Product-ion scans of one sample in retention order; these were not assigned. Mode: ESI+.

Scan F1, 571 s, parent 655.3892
105.0336; 0.310
177.0898; 0.359
178.0946; 0.400
229.1499; 0.269
311.2912; 0.366
312.2908; 1.000
313.2992; 0.421
338.1042; 0.476
365.1192; 0.242
513.3984; 0.242

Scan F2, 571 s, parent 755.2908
309.2801; 0.362
353.1536; 0.343
365.1341; 1.000
409.2175; 0.314
499.3322; 0.314
734.3422; 0.752
735.3568; 0.676
736.3525; 0.457
752.4698; 0.352
753.6002; 0.362

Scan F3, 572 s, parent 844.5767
111.0432; 0.950
129.0499; 0.513
215.1239; 0.437
341.2682; 1.000
342.2706; 0.420
555.3894; 0.664
702.4481; 0.403
723.4178; 0.521
827.5900; 0.613
842.1552; 0.387

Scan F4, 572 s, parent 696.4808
173.1500; 0.164
175.1285; 0.094
233.1720; 0.054
281.2463; 0.067
309.2798; 0.059
688.5166; 0.057
693.0111; 0.081
693.5302; 1.000
694.0309; 0.996
694.5322; 0.620

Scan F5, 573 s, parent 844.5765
101.0583; 0.493
111.0421; 0.688
129.0531; 0.298
215.1250; 0.446
341.2688; 1.000
429.2449; 0.298
509.3018; 0.479
701.4387; 0.349
723.4285; 0.456
827.5916; 0.302

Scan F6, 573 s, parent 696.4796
115.1087; 0.091
117.0867; 0.083
173.1523; 0.177
231.1958; 0.058
309.2755; 0.064
685.0120; 0.150
685.5179; 0.100
693.5295; 1.000
694.0308; 0.789
694.5303; 0.363

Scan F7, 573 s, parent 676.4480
105.0324; 0.123
177.0893; 0.365
178.0906; 0.101
283.2607; 0.093
337.1028; 0.453
337.3073; 0.316
338.1096; 0.096
338.3090; 0.106
365.1330; 1.000
366.1370; 0.197

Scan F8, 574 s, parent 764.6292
141.1105; 0.214
142.1072; 0.081
214.1539; 0.084
283.2610; 1.000
284.2639; 0.265
307.2583; 0.097
308.2614; 0.113
681.4318; 0.113
761.6126; 0.136
762.6501; 0.188

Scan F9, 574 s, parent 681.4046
106.0354; 0.053
177.0887; 0.185
337.1022; 0.505
337.3095; 0.063
338.1031; 0.156
338.3112; 0.096
339.3170; 0.056
365.1334; 1.000
366.1367; 0.232
378.1988; 0.080

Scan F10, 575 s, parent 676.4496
105.0319; 0.170
177.0883; 1.000
283.2594; 0.117
337.1026; 0.445
337.3073; 0.737
338.3107; 0.197
365.1334; 0.725
366.1350; 0.099
377.1909; 0.358
537.4111; 0.120

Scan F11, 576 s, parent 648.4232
133.0624; 0.133
139.0770; 0.114
167.0702; 0.106
213.0741; 0.303
255.2312; 0.136
282.2495; 0.114
311.2930; 0.111
337.1033; 1.000
456.3382; 0.161
645.4711; 0.131

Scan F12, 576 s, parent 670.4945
141.1115; 0.284
181.0564; 0.388
253.0694; 0.612
309.1312; 0.299
309.2741; 0.806
327.1412; 0.537
328.1473; 0.388
383.2029; 1.000
439.2654; 0.403
495.3316; 0.463

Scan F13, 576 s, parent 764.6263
112.0865; 0.149
141.1122; 0.402
163.0731; 0.155
283.2601; 1.000
284.2597; 0.291
307.2578; 0.149
565.4229; 0.104
681.4316; 0.098
747.5684; 0.092
762.6446; 0.149

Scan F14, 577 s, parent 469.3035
141.1110; 0.318
175.0167; 0.757
177.0949; 0.288
240.1616; 0.288
315.1726; 0.348
328.2053; 0.348
329.2074; 0.333
334.3097; 0.288
381.2661; 0.333
467.4060; 1.000

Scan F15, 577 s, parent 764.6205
141.1125; 0.226
173.1526; 0.064
281.2450; 0.068
283.2600; 1.000
284.2626; 0.211
285.2647; 0.068
307.2587; 0.070
447.3040; 0.064
762.5331; 0.064
762.6516; 0.066

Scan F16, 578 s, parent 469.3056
133.0847; 0.896
137.1014; 0.396
149.1410; 0.396
175.0169; 1.000
199.1291; 0.396
314.1711; 0.458
421.3259; 0.500
451.3372; 0.458
461.2621; 0.417
467.3997; 0.854

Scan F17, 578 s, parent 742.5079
187.0739; 0.202
205.0833; 0.995
251.0899; 0.534
252.0954; 0.285
269.1003; 1.000
308.1474; 0.223
381.2294; 0.249
553.3716; 0.368
554.3718; 0.197
666.4976; 0.231

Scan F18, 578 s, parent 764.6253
141.1112; 0.272
273.1815; 0.086
283.2596; 1.000
284.2650; 0.246
307.2590; 0.141
323.2881; 0.076
365.1308; 0.081
761.6028; 0.078
762.5691; 0.099
762.6445; 0.178

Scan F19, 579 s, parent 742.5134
187.0726; 0.278
205.0840; 0.941
251.0889; 1.000
269.0991; 0.551
270.1008; 0.234
381.2247; 0.570
493.3495; 0.363
553.3702; 0.340
665.4964; 0.309
742.5193; 0.409

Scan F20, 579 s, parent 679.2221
177.0892; 0.071
283.2598; 0.091
307.2572; 0.035
337.1022; 0.369
338.1075; 0.153
365.1336; 1.000
366.1367; 0.252
367.1435; 0.050
676.6124; 0.049
677.6103; 0.058

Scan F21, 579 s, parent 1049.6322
198.1177; 0.357
341.2695; 0.428
342.2743; 0.371
709.4114; 0.357
710.4178; 0.529
777.4625; 0.486
880.0208; 0.343
923.5309; 0.786
924.5270; 1.000
1046.7554; 0.386

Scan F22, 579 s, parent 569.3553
99.0465; 0.533
123.1144; 0.844
160.1188; 0.578
204.1374; 0.555
209.1146; 0.889
295.2234; 0.866
411.3675; 0.667
566.4590; 1.000
567.3432; 0.711
567.4349; 0.622

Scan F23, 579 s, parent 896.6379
173.1512; 0.803
175.1410; 0.803
176.1333; 0.667
231.1879; 0.818
291.2138; 0.728
365.1332; 1.000
429.2875; 0.485
596.3940; 0.470
763.5248; 0.500
889.6606; 0.515

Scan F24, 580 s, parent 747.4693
133.1015; 0.254
187.0710; 0.355
205.0852; 0.456
251.0868; 0.745
309.2734; 0.568
312.1434; 0.337
382.2237; 0.296
572.3953; 0.272
744.5378; 1.000
745.5337; 0.734

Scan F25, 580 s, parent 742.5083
133.1003; 0.283
205.0843; 0.957
251.0890; 1.000
269.1012; 0.716
308.1453; 0.386
326.1647; 0.276
381.2264; 0.590
441.2439; 0.299
493.3471; 0.327
553.3726; 0.752

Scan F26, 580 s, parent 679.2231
233.1702; 0.027
283.2595; 0.056
337.1025; 0.605
337.3105; 0.041
338.1040; 0.103
339.1091; 0.037
365.1344; 1.000
366.1346; 0.257
367.1385; 0.035
676.5273; 0.038

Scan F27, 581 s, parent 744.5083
159.0772; 0.175
187.0730; 0.379
205.0838; 0.204
233.0767; 0.236
251.0882; 0.274
269.1002; 1.000
270.1045; 0.175
381.2241; 0.316
493.3512; 0.164
742.5227; 0.204

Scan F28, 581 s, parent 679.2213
269.7194; 0.035
283.2607; 0.062
337.1033; 0.568
338.1036; 0.142
365.1332; 1.000
366.1360; 0.200
367.1407; 0.040
676.5150; 0.043
676.6079; 0.048
677.5025; 0.041

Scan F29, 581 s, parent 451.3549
91.0508; 0.272
105.0326; 0.531
133.0900; 0.309
175.0142; 0.543
273.0208; 0.333
284.8065; 0.296
335.9733; 0.321
365.1364; 1.000
433.2111; 0.407
434.3021; 0.309

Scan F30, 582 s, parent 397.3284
91.0517; 0.489
107.0492; 0.532
133.0877; 0.489
142.0788; 0.766
145.9894; 0.532
171.1140; 0.489
177.0897; 1.000
195.1167; 0.936
395.2356; 0.936
395.3622; 0.851

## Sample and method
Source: Homo sapiens
Instrument: maXis
Run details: material: skin swab
Project: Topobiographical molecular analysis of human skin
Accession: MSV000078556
